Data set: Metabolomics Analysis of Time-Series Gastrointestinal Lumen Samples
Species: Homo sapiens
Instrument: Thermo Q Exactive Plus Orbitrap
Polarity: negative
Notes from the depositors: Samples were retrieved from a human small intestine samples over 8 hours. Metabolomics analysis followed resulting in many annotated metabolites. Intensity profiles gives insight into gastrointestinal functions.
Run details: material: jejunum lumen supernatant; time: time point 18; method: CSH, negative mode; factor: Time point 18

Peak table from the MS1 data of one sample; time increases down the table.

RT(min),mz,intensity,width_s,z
1.22,137.0257,2.8e5,3,-
1.22,213.0186,1.3e5,15,-
1.22,359.2425,1.1e5,3,-
1.22,212.1023,9.5e4,11,-
1.22,412.8941,8.7e4,4,-
1.22,498.2892,7.6e4,6,-
1.23,285.1847,1.5e5,3,-
1.24,210.9302,7.2e5,52,-
1.24,473.2805,2.3e5,6,1
1.24,211.2263,1.7e5,3,-
1.25,288.9074,3.5e5,38,-
1.25,497.2864,2.8e5,5,-
1.25,148.1114,1.1e5,4,-
1.25,363.2195,7.7e4,4,-
1.25,604.3599,6.1e5,3,1
1.25,209.9330,1.7e5,34,-
1.26,546.2792,2.9e5,4,1
1.26,135.0340,1.9e5,3,-
1.26,566.3438,1.4e5,2,-
1.26,351.2195,1.4e5,4,-
1.26,287.9101,1.2e5,13,-
1.26,415.3048,1.1e5,2,-
1.26,137.0258,3.7e5,6,-
1.26,321.2089,2.5e5,5,-
1.26,251.2004,1.7e5,6,-
1.27,215.0031,2.7e5,37,-
1.27,262.0197,1.7e5,28,-
1.27,297.9963,9.5e4,10,-
1.27,425.2562,9.1e4,2,-
1.28,364.8876,1.1e5,6,-
1.28,268.9001,1.1e5,5,-
1.28,628.2816,9.4e4,3,-
1.29,554.3439,6.4e5,4,1
1.29,269.2475,9.9e4,4,-
1.29,325.2158,8.5e4,3,-
1.30,213.1352,1.3e5,6,-
1.31,358.9446,1.2e5,4,-
1.32,496.8884,9.3e4,2,-
1.32,414.8856,1.4e5,6,-
1.33,396.9290,1.4e5,7,-
1.33,246.9798,1.3e5,4,-
1.34,212.9257,1.9e5,4,-
1.34,276.9415,1.2e5,3,-
1.34,297.1515,8.2e4,11,-
1.34,242.8717,7.4e4,19,-
1.34,211.2261,1.8e5,4,-
1.34,212.0446,8.4e4,4,-
1.34,370.8670,7.9e4,10,-
1.36,319.2262,1.2e5,3,-
1.36,599.3184,9.0e4,4,-
1.36,181.0076,8.8e4,6,-
1.37,383.2187,4.8e5,3,1
1.37,381.2030,2.6e5,3,1
1.37,212.0513,2.0e5,3,-
1.37,359.1744,1.4e5,2,-
1.37,381.0076,8.5e4,12,-
1.37,238.8687,1.2e5,3,-
1.37,199.1691,1.2e5,5,-
1.37,159.9739,8.5e4,6,-
1.38,475.1803,4.8e5,2,1
1.38,473.1646,3.1e5,2,-
1.38,114.9345,2.0e5,14,-
1.38,604.3601,1.0e5,3,-
1.38,139.0215,9.1e4,2,-
1.38,445.2019,8.9e4,2,-
1.39,395.1875,7.0e5,3,1
1.39,397.2034,3.8e5,3,-
1.39,399.1988,3.6e5,3,-
1.39,633.4887,1.3e5,2,-
1.39,298.1287,1.1e5,7,-
1.39,313.2162,1.1e5,3,-
1.39,551.2970,6.7e4,3,-
1.39,121.0278,6.4e4,8,-
1.39,239.2001,6.1e5,3,-
1.40,205.1582,4.7e5,6,-
1.40,344.2790,1.4e5,4,-
1.41,256.2350,1.9e5,4,-
1.41,304.2107,1.8e5,1,-
1.41,201.0239,1.4e5,2,-
1.42,530.2993,7.0e5,3,1
1.42,187.0959,5.4e5,3,-
1.42,524.2970,5.0e5,6,1
1.42,138.5892,4.4e5,3,-
1.42,556.3236,4.1e5,4,1
1.42,554.1016,3.2e5,3,-
1.42,358.1497,2.9e5,7,-
1.42,622.3314,2.7e5,4,1
1.42,554.5739,2.6e5,3,-
1.42,138.8367,2.4e5,3,-
1.42,554.5920,1.9e5,4,-
1.42,297.2421,1.3e5,4,-
1.42,138.8399,1.1e5,2,-
1.43,293.1744,4.9e5,6,1
1.43,282.2505,1.8e5,3,-
1.43,718.3496,7.2e4,4,-
1.43,137.0257,4.0e5,6,-
1.43,712.3330,1.6e5,3,-
1.43,215.0667,6.9e4,4,-
1.44,166.0313,2.7e5,10,-
1.44,491.2368,1.6e5,3,-
1.44,242.9840,6.4e4,11,-
1.45,184.0419,4.2e5,20,-
1.45,244.0633,2.8e5,11,-
1.45,135.0341,2.1e5,14,-
1.45,566.3436,1.9e5,2,1
1.45,226.0893,1.1e5,1,-
1.45,394.2616,6.7e4,3,-
1.45,212.0135,7.2e5,5,-
1.45,373.2034,2.8e5,4,-
1.45,469.2636,1.9e5,5,-
1.45,391.2240,1.7e5,2,-
1.45,489.3046,1.0e5,6,-
1.46,232.9779,4.6e5,22,-
1.46,202.9442,4.4e5,14,-
1.46,156.9957,1.9e5,4,-
1.47,210.9303,6.9e5,20,-
1.47,359.2188,3.1e5,5,1
1.47,234.9194,3.1e5,22,-
1.47,451.1808,2.2e5,3,-
1.47,201.9480,1.5e5,7,-
1.47,268.9000,1.1e5,6,-
1.47,276.9418,9.4e4,8,-
1.48,200.9484,1.6e5,3,-
1.48,178.9435,1.4e5,8,-
1.48,445.2196,1.3e5,2,-
1.48,136.9350,8.4e4,18,-
1.48,156.9418,2.9e5,23,-
1.48,325.1831,2.6e5,10,-
1.48,292.9446,2.0e5,4,-
1.49,352.9274,9.3e4,5,-
1.49,287.9101,8.7e4,6,-
1.50,154.9424,7.7e4,4,-
1.50,212.1060,7.3e4,3,-
1.50,309.2033,5.0e5,3,1
1.50,116.9707,2.1e5,4,-
1.50,323.1879,2.0e5,3,-
1.50,213.1350,1.3e5,2,-
1.50,204.9399,8.7e4,6,-
1.50,211.9300,8.3e4,5,-
1.51,286.9106,6.3e5,7,-
1.51,139.0053,2.7e5,10,-
1.51,118.0281,1.1e5,5,-
1.52,171.1010,6.6e5,4,-
1.52,314.9264,2.9e5,21,-
1.52,212.9260,2.4e5,7,-
1.52,233.9227,2.4e5,27,-
1.52,211.2265,1.2e5,2,-
1.52,194.9045,1.0e5,10,-
1.53,212.0957,2.3e5,31,-
1.53,144.9729,1.9e5,18,-
1.53,215.0807,9.2e4,2,-
1.53,474.8522,8.4e4,4,-
1.53,607.3830,1.9e5,5,1
1.54,198.0579,2.4e5,31,-
1.54,290.9028,9.4e4,3,-
1.54,364.8876,9.4e4,5,-
1.54,203.9441,9.3e4,7,-
1.54,159.9739,9.3e4,7,-
1.54,212.1091,8.6e4,6,-
1.56,409.2035,3.8e5,3,1
1.56,487.1804,1.5e5,2,-
1.56,220.0187,1.5e5,3,-
1.56,312.8968,8.5e4,7,-
1.56,137.0258,3.8e5,16,-
1.56,662.3628,2.5e5,3,1
1.56,506.3227,1.9e5,2,-
1.56,417.2395,1.8e5,2,-
1.56,556.3153,1.7e5,2,-
1.56,171.1374,1.4e5,3,-
1.56,157.0852,1.1e5,4,-
1.56,123.9702,9.8e4,2,-
1.56,297.1517,9.4e4,3,-
1.56,316.9223,9.1e4,12,-
1.56,220.9551,9.1e4,6,-
1.56,175.9515,9.0e4,8,-
1.57,566.3440,5.1e5,3,1
1.57,395.2183,2.3e5,5,-
1.57,236.9700,1.2e5,4,-
1.57,393.2936,1.1e5,5,-
1.57,582.3399,1.0e5,4,-
1.58,471.2171,1.8e5,3,-
1.58,212.0990,1.8e5,9,-
1.58,238.8690,1.3e5,3,-
1.58,478.2917,6.5e5,4,1
1.58,283.2417,4.3e5,4,1
1.58,512.2815,2.5e5,3,-
1.58,311.1672,2.0e5,20,-
1.59,423.2191,6.4e5,3,1
1.59,385.1897,2.9e5,4,1
1.59,655.4704,2.2e5,2,-
1.59,659.5049,1.9e5,4,1
1.59,427.2101,1.9e5,3,-
1.59,411.2134,1.4e5,3,-
1.59,349.2129,1.4e5,3,-
1.59,226.0895,1.1e5,3,-
1.60,236.9150,1.3e5,8,-
1.61,139.0053,3.2e5,22,-
1.61,387.2289,1.3e5,4,-
1.61,215.0668,6.6e4,8,-
1.62,411.2734,3.2e5,3,1
